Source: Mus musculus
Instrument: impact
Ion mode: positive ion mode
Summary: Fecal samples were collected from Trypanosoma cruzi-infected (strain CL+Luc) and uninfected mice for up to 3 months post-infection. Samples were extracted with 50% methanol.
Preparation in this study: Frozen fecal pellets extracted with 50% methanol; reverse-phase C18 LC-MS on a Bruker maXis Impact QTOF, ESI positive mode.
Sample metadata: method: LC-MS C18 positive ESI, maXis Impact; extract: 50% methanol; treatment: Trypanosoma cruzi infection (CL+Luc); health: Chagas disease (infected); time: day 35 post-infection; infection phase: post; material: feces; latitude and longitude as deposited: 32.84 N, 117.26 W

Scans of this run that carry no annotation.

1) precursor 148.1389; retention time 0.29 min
(148.139 1.000)
(146.035 0.076)
(133.039 0.075)
(128.026 0.246)
(123.022 0.084)
(105.011 0.185)
(102.062 0.095)
(100.032 0.063)
(87.051 0.117)
(87.000 0.223)
(85.091 0.085)
(84.089 0.956)
(84.052 0.745)
(60.090 0.083)

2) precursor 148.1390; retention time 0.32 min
(148.140 0.553)
(146.121 0.058)
(146.034 0.156)
(128.025 0.266)
(123.021 0.248)
(119.027 0.081)
(105.010 0.461)
(100.031 0.122)
(87.000 0.429)
(85.092 0.090)
(84.088 1.000)
(84.051 0.599)
(82.021 0.133)
(68.990 0.094)

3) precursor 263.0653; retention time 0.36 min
(218.989 1.000)
(200.979 0.234)
(190.994 0.828)
(173.035 0.357)
(172.984 0.212)
(162.999 0.565)
(155.024 0.190)
(147.020 0.356)
(144.053 0.314)
(131.025 0.230)
(129.010 0.211)
(122.077 0.751)
(119.025 0.184)
(101.015 0.174)

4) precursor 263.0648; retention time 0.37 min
(218.988 1.000)
(200.977 0.218)
(190.993 0.934)
(173.034 0.349)
(162.999 0.526)
(161.034 0.198)
(155.025 0.262)
(147.020 0.568)
(144.053 0.433)
(131.024 0.215)
(129.009 0.296)
(122.077 0.970)
(119.025 0.324)
(98.982 0.214)

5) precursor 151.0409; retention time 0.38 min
(146.035 0.213)
(128.025 0.360)
(123.020 0.441)
(118.041 0.184)
(110.014 0.159)
(107.008 0.091)
(106.011 0.067)
(105.010 1.000)
(100.031 0.224)
(96.995 0.145)
(88.001 0.087)
(87.000 0.867)
(82.021 0.154)
(68.991 0.232)

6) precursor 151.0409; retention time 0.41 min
(146.036 0.250)
(128.025 0.438)
(123.020 0.578)
(118.041 0.162)
(110.015 0.210)
(107.008 0.082)
(106.011 0.072)
(105.010 1.000)
(100.031 0.164)
(96.995 0.124)
(88.000 0.083)
(87.000 0.920)
(82.021 0.122)
(68.991 0.356)

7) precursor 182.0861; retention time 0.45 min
(174.991 0.129)
(156.981 0.099)
(149.035 0.394)
(147.048 0.068)
(136.081 0.705)
(131.025 0.415)
(123.050 0.464)
(119.055 0.602)
(118.071 0.073)
(113.015 0.180)
(107.056 0.175)
(105.051 0.098)
(95.056 0.533)
(91.061 1.000)

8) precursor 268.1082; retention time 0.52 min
(266.190 0.124)
(234.954 0.075)
(221.169 0.319)
(220.988 0.081)
(192.992 0.066)
(164.995 0.065)
(152.062 0.111)
(137.113 0.202)
(137.069 0.074)
(137.051 0.135)
(136.067 1.000)
(122.078 0.105)
(110.077 0.063)
(84.088 0.060)

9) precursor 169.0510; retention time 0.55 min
(164.994 0.073)
(163.998 0.275)
(156.980 0.043)
(154.993 0.105)
(150.058 0.040)
(145.987 0.076)
(134.065 0.171)
(127.977 0.058)
(120.988 0.043)
(106.073 0.055)
(102.976 0.202)
(100.083 0.041)
(95.063 0.048)
(84.967 1.000)

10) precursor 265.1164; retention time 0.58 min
(252.968 0.143)
(234.957 0.250)
(221.170 1.000)
(218.991 0.152)
(173.033 0.138)
(172.955 0.136)
(166.078 0.346)
(150.059 0.134)
(149.051 0.166)
(144.053 0.304)
(137.113 0.629)
(136.067 0.933)
(122.077 0.711)
(98.982 0.236)

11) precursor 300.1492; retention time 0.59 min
(282.137 0.161)
(254.059 0.102)
(248.941 0.060)
(201.009 0.058)
(198.989 0.090)
(174.987 0.062)
(162.081 0.074)
(150.098 0.222)
(150.062 0.057)
(133.070 0.076)
(122.075 0.095)
(121.070 1.000)
(110.078 0.075)
(84.088 0.089)

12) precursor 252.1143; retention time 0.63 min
(234.956 0.596)
(232.086 0.042)
(219.035 0.088)
(216.946 0.141)
(198.937 0.089)
(192.058 0.045)
(185.032 0.039)
(174.991 0.064)
(162.083 0.079)
(161.076 0.047)
(137.052 0.085)
(136.067 1.000)
(110.077 0.057)
(84.085 0.054)

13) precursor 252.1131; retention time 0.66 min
(235.956 0.073)
(234.955 0.490)
(232.087 0.052)
(216.947 0.078)
(203.942 0.036)
(198.932 0.056)
(174.988 0.041)
(162.083 0.058)
(162.064 0.041)
(149.076 0.041)
(137.054 0.092)
(136.068 1.000)
(84.968 0.036)
(84.089 0.050)

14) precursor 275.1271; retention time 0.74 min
(252.965 0.344)
(235.952 0.099)
(234.957 1.000)
(216.948 0.178)
(210.113 0.051)
(176.084 0.078)
(162.058 0.080)
(158.934 0.071)
(128.075 0.057)
(112.081 0.139)
(110.078 0.100)
(98.983 0.088)
(84.089 0.070)
(70.073 0.116)

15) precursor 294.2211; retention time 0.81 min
(277.194 0.134)
(270.023 0.126)
(264.042 0.088)
(252.020 0.078)
(207.126 0.108)
(206.123 1.000)
(165.057 0.070)
(152.076 0.112)
(151.084 0.072)
(149.065 0.079)
(120.087 0.110)
(107.055 0.584)
(102.098 0.105)
(84.088 0.085)

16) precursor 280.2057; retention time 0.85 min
(280.205 0.506)
(263.912 0.114)
(236.951 0.137)
(236.188 0.174)
(235.184 1.000)
(219.190 0.085)
(213.925 0.124)
(203.942 0.174)
(183.916 0.078)
(151.128 0.406)
(130.071 0.072)
(120.087 0.216)
(110.077 0.099)
(84.088 0.089)

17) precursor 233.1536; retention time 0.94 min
(230.941 0.209)
(216.944 1.000)
(198.935 0.702)
(194.956 0.150)
(186.940 0.296)
(174.991 0.209)
(169.936 0.239)
(158.936 0.193)
(150.063 0.148)
(130.070 0.307)
(86.104 0.383)
(84.966 0.196)
(74.070 0.178)

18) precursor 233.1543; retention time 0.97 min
(216.945 1.000)
(212.923 0.473)
(203.946 0.264)
(198.933 0.689)
(188.932 0.214)
(186.943 0.209)
(174.989 0.394)
(169.939 0.313)
(168.930 0.366)
(158.934 0.249)
(132.109 0.207)
(130.073 0.235)
(86.103 0.744)
(74.068 0.641)

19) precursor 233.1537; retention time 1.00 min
(216.946 1.000)
(214.924 0.190)
(198.937 0.732)
(194.952 0.186)
(186.939 0.243)
(174.992 0.196)
(159.095 0.203)
(158.934 0.319)
(156.980 0.251)
(107.056 0.184)
(86.102 0.384)
(84.966 0.186)
(84.089 0.222)
(74.067 0.186)

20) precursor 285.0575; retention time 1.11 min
(269.924 0.087)
(264.912 0.091)
(263.911 0.274)
(262.951 0.079)
(244.940 0.129)
(234.958 0.149)
(189.079 0.133)
(188.074 0.859)
(170.063 0.143)
(159.095 0.219)
(146.066 1.000)
(144.087 0.275)
(132.086 0.126)
(118.071 0.208)

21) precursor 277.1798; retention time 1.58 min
(252.967 0.327)
(248.943 0.057)
(236.957 0.085)
(235.956 0.117)
(234.956 1.000)
(230.934 0.050)
(216.946 0.131)
(203.942 0.041)
(198.938 0.085)
(169.938 0.051)
(136.081 0.046)
(118.091 0.049)
(100.082 0.088)
(84.968 0.035)

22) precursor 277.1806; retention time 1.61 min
(266.955 0.032)
(253.964 0.056)
(252.966 0.252)
(248.945 0.031)
(236.951 0.084)
(235.957 0.139)
(234.957 1.000)
(230.936 0.031)
(216.945 0.147)
(198.936 0.114)
(169.939 0.031)
(136.082 0.049)
(118.092 0.114)
(100.082 0.112)

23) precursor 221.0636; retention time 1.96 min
(221.062 0.129)
(186.095 0.976)
(185.088 0.654)
(176.987 0.093)
(170.964 0.069)
(170.075 0.059)
(169.069 0.043)
(159.085 0.115)
(152.960 0.037)
(108.075 1.000)
(107.067 0.313)
(80.060 0.049)

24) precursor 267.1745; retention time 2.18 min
(264.913 0.052)
(258.043 0.046)
(257.038 0.315)
(250.147 0.179)
(239.027 0.274)
(221.016 0.113)
(179.076 0.060)
(174.991 0.064)
(167.005 0.044)
(138.072 0.059)
(137.065 1.000)
(72.086 0.040)

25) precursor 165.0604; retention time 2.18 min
(142.989 0.172)
(133.985 0.136)
(123.049 0.041)
(120.987 0.052)
(102.977 0.141)
(84.967 1.000)

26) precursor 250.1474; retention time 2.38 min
(234.956 1.000)
(216.944 0.155)
(203.948 0.052)
(198.937 0.115)
(169.092 0.057)
(168.085 0.104)
(158.103 0.092)
(156.086 0.059)
(144.088 0.165)
(143.081 0.060)
(137.066 0.786)
(122.042 0.060)
(119.075 0.052)
(84.087 0.052)

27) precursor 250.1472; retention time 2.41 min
(235.957 0.076)
(234.956 1.000)
(216.945 0.283)
(214.097 0.073)
(200.952 0.067)
(172.080 0.157)
(168.087 0.158)
(162.067 0.068)
(158.101 0.082)
(157.092 0.074)
(145.089 0.077)
(144.086 0.174)
(137.066 0.574)
(122.041 0.072)

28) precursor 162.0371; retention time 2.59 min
(146.065 0.110)
(145.056 0.135)
(144.051 0.779)
(143.042 0.087)
(134.065 0.373)
(133.058 0.144)
(128.030 0.090)
(119.026 0.063)
(117.062 0.224)
(116.056 1.000)
(107.056 0.107)
(106.071 0.063)
(91.062 0.097)
(89.045 0.395)

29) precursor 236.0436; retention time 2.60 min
(228.058 0.088)
(220.033 0.114)
(210.049 0.130)
(208.012 0.038)
(202.025 0.073)
(192.041 0.048)
(164.075 0.040)
(163.064 0.089)
(162.061 1.000)
(161.053 0.040)
(145.051 0.039)
(144.051 0.156)
(134.065 0.139)
(116.055 0.065)

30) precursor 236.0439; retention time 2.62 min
(228.058 0.099)
(220.032 0.098)
(210.049 0.121)
(208.033 0.032)
(202.023 0.094)
(192.039 0.048)
(190.024 0.030)
(163.063 0.104)
(162.061 1.000)
(148.045 0.051)
(146.066 0.033)
(144.050 0.186)
(134.066 0.135)
(116.056 0.098)
